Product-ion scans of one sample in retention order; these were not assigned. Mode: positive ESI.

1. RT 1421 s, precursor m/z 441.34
<peaks>
423.102/100.0
424.168/29.3
397.358/24.1
383.279/20.6
405.122/20.4
381.006/18.7
360.989/16.1
313.238/15.3
394.992/12.3
296.198/9.9
432.944/9.7
345.415/8.6
316.057/8.2
314.024/7.7
</peaks>

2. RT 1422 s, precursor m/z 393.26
<peaks>
265.009/100.0
221.103/49.4
347.070/47.4
375.088/42.6
219.108/19.1
191.083/8.2
237.165/6.7
357.162/6.2
365.262/4.3
247.258/4.1
249.070/3.9
177.161/3.8
293.255/3.4
289.212/3.3
</peaks>

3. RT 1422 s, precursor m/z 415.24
<peaks>
397.172/100.0
369.152/35.2
371.266/27.6
379.155/26.7
397.973/22.6
351.095/16.2
288.222/13.6
383.156/13.4
398.485/12.9
387.206/12.5
189.217/9.7
286.920/9.4
354.309/7.6
299.242/7.4
</peaks>

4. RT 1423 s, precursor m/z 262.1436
<peaks>
206.064/100.0
247.087/59.2
202.070/30.6
146.013/10.5
203.046/8.5
244.166/7.6
206.948/5.1
248.242/4.8
188.117/4.0
160.108/4.0
220.051/3.2
245.046/2.4
246.192/2.0
</peaks>

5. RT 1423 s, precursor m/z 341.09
<peaks>
229.054/100.0
246.991/77.7
228.078/44.8
323.043/43.2
215.012/28.0
174.115/21.3
167.010/19.9
233.060/18.3
165.004/17.3
152.065/16.5
243.162/15.6
174.943/12.6
305.000/9.6
285.101/8.1
</peaks>

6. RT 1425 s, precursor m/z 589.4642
<peaks>
545.276/100.0
571.290/51.4
515.245/23.2
313.193/17.9
459.268/14.6
293.140/14.5
547.581/13.6
219.147/13.1
331.148/8.0
477.065/7.6
533.021/7.4
180.983/7.2
236.973/4.3
433.179/2.6
</peaks>

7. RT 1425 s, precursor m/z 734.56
<peaks>
716.644/100.0
716.012/75.6
618.408/65.3
387.054/43.7
602.894/29.1
672.428/23.1
646.223/19.8
479.255/18.6
339.313/18.1
510.022/17.9
464.394/17.8
660.828/16.6
686.417/16.0
598.302/15.9
</peaks>

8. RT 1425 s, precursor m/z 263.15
<peaks>
206.109/100.0
247.066/51.8
207.025/29.1
202.095/26.8
248.102/20.9
203.141/15.7
146.009/10.7
245.120/5.7
246.094/4.2
160.107/3.2
204.144/2.9
146.974/2.6
</peaks>

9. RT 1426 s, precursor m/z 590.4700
<peaks>
546.269/100.0
572.352/90.0
545.229/49.2
516.216/26.8
294.115/24.8
460.322/23.8
571.345/22.7
293.082/18.4
314.258/15.7
548.530/15.7
313.327/14.2
459.452/13.3
572.934/10.9
237.002/9.8
</peaks>

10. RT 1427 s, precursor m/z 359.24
<peaks>
341.165/100.0
342.027/18.5
323.147/16.8
340.343/16.3
299.134/12.8
315.357/10.8
313.984/9.5
295.267/7.7
185.037/7.1
313.192/5.7
324.104/5.5
280.819/5.2
289.140/4.5
329.164/4.5
</peaks>

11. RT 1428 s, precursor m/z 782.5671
<peaks>
764.210/100.0
764.910/50.0
720.406/40.9
724.400/39.0
721.696/37.0
702.358/35.0
447.398/29.7
346.306/29.1
687.423/25.4
674.743/24.8
604.807/24.3
704.279/19.9
714.090/17.5
733.231/17.0
</peaks>

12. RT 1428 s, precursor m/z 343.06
<peaks>
215.053/100.0
325.115/85.4
324.106/65.3
240.149/28.4
297.145/17.4
307.148/13.7
298.187/13.3
230.207/12.4
283.202/12.1
288.297/12.1
229.056/8.8
216.195/8.7
255.187/8.1
326.148/8.0
</peaks>

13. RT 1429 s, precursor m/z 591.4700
<peaks>
547.277/100.0
573.283/65.8
546.389/39.2
574.039/27.6
517.505/24.0
549.564/19.7
295.221/14.7
294.143/13.8
548.474/13.0
555.198/9.7
478.979/8.0
564.362/6.4
466.201/5.8
419.143/5.4
</peaks>

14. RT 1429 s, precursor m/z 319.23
<peaks>
263.112/100.0
301.109/37.4
262.176/12.1
283.139/6.2
273.148/5.5
203.128/4.0
191.204/3.6
259.060/3.5
213.092/3.5
291.189/3.5
204.102/3.0
261.154/2.9
239.010/2.8
217.204/2.6
</peaks>

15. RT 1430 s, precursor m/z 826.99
<peaks>
808.431/100.0
809.158/52.9
766.591/44.4
768.741/42.7
796.478/34.2
548.412/28.5
699.636/27.4
411.163/27.2
444.969/25.3
580.968/24.9
684.417/23.7
623.248/21.5
540.913/18.9
781.621/18.8
</peaks>

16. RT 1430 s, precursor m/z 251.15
<peaks>
223.078/100.0
233.020/45.8
204.989/28.8
191.013/27.3
194.965/15.2
200.064/9.8
166.995/9.4
178.971/6.8
177.099/6.1
234.139/4.7
180.939/3.5
162.930/3.5
215.183/3.3
198.924/2.9
</peaks>

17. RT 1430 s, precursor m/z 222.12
<peaks>
203.950/100.0
147.982/56.0
178.034/23.1
180.080/17.8
130.004/15.9
207.063/10.4
162.123/10.0
193.065/10.0
177.073/9.8
203.136/9.8
138.152/9.1
87.953/8.1
176.095/7.7
73.093/7.5
</peaks>

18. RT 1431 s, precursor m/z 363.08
<peaks>
235.171/100.0
345.134/69.8
230.184/49.4
344.196/21.3
316.885/14.3
216.947/11.1
137.067/8.8
321.206/8.8
305.132/6.9
335.290/6.7
253.075/6.4
331.231/6.3
327.189/5.8
285.152/5.8
</peaks>

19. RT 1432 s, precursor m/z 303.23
<peaks>
285.208/100.0
267.110/9.9
257.320/9.0
286.074/7.8
259.252/5.6
243.261/5.6
245.000/5.2
258.279/5.0
163.098/4.4
275.133/4.3
181.165/3.9
260.200/3.5
216.910/3.2
246.988/3.1
</peaks>

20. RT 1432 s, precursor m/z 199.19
<peaks>
181.020/100.0
171.026/29.4
96.924/27.6
182.018/22.9
83.935/22.1
152.936/19.2
111.048/18.1
126.041/17.1
122.140/17.1
82.955/16.6
98.050/16.3
142.866/14.0
93.114/14.0
184.022/13.6
</peaks>

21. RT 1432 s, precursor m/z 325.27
<peaks>
269.078/100.0
307.164/66.6
268.099/15.1
308.198/11.6
289.089/8.1
293.247/7.8
297.019/7.4
265.173/7.0
283.162/5.8
279.258/5.1
270.989/4.7
213.087/3.5
243.113/3.5
281.238/3.4
</peaks>

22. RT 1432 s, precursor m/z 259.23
<peaks>
241.041/100.0
203.165/25.3
231.154/21.6
242.006/19.0
217.108/17.7
185.016/15.3
215.149/11.5
215.975/10.4
218.160/9.5
227.280/8.4
201.067/7.5
175.039/6.6
200.060/6.6
213.120/6.3
</peaks>

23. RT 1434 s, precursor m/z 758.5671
<peaks>
741.064/100.0
668.949/71.6
629.990/64.1
654.078/59.8
639.434/54.8
374.100/49.5
740.430/49.3
713.640/45.0
572.011/37.7
249.241/35.0
259.226/30.2
679.269/28.5
696.824/26.8
588.117/26.1
</peaks>

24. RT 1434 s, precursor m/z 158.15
<peaks>
101.980/100.0
140.025/29.0
116.042/9.5
130.089/9.1
98.877/7.0
141.077/4.6
100.088/4.4
88.055/4.3
97.998/4.2
56.942/2.7
59.898/2.5
73.882/2.2
</peaks>

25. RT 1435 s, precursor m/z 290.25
<peaks>
177.131/100.0
272.110/42.0
134.968/30.0
121.036/25.9
175.189/25.3
95.108/12.6
246.198/11.6
273.090/10.3
203.105/9.8
248.221/7.7
244.256/6.3
93.006/6.2
230.242/6.2
216.162/6.1
</peaks>

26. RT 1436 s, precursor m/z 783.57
<peaks>
765.272/100.0
773.889/13.7
540.136/13.4
656.055/13.2
533.478/12.2
655.245/11.8
408.055/11.3
764.573/10.4
747.044/8.9
383.948/8.2
728.990/7.6
543.100/7.1
727.319/6.9
724.712/6.0
</peaks>

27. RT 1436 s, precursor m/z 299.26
<peaks>
281.091/100.0
267.096/25.5
263.112/13.5
229.135/9.2
253.179/9.0
271.133/8.3
239.178/7.8
282.038/7.8
272.069/6.3
269.202/6.2
256.146/6.2
185.154/5.9
245.119/5.3
240.090/5.1
</peaks>

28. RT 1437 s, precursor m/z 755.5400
<peaks>
696.391/100.0
695.397/34.8
572.399/16.5
737.532/15.2
736.928/12.4
711.338/7.5
710.561/6.5
628.304/6.2
479.399/5.3
714.086/5.1
627.216/4.7
571.632/4.2
607.394/4.0
719.000/3.8
</peaks>

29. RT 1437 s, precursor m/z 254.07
<peaks>
236.048/100.0
235.112/67.8
148.047/36.5
197.066/34.0
102.018/33.1
88.064/30.0
211.070/29.9
179.989/24.8
225.022/23.1
170.003/21.4
226.117/20.0
207.164/19.0
193.221/18.2
236.983/17.6
</peaks>

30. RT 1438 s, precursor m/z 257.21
<peaks>
225.115/100.0
239.140/39.0
243.017/11.7
240.060/4.7
215.184/4.6
196.946/4.5
229.073/3.9
211.098/3.6
144.926/2.6
221.111/2.6
198.112/2.2
242.193/2.2
</peaks>

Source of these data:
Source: Spheciospongia vesparium
MS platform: 7T LTQ FT Ultra, Thermo Fisher Scientific
Sample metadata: method: reverse phase LC, positive ESI, FT-ICR; setting: near-shore hard bottom reef; material: seawater dissolved organic matter extract; treatment: exhalent seawater
Data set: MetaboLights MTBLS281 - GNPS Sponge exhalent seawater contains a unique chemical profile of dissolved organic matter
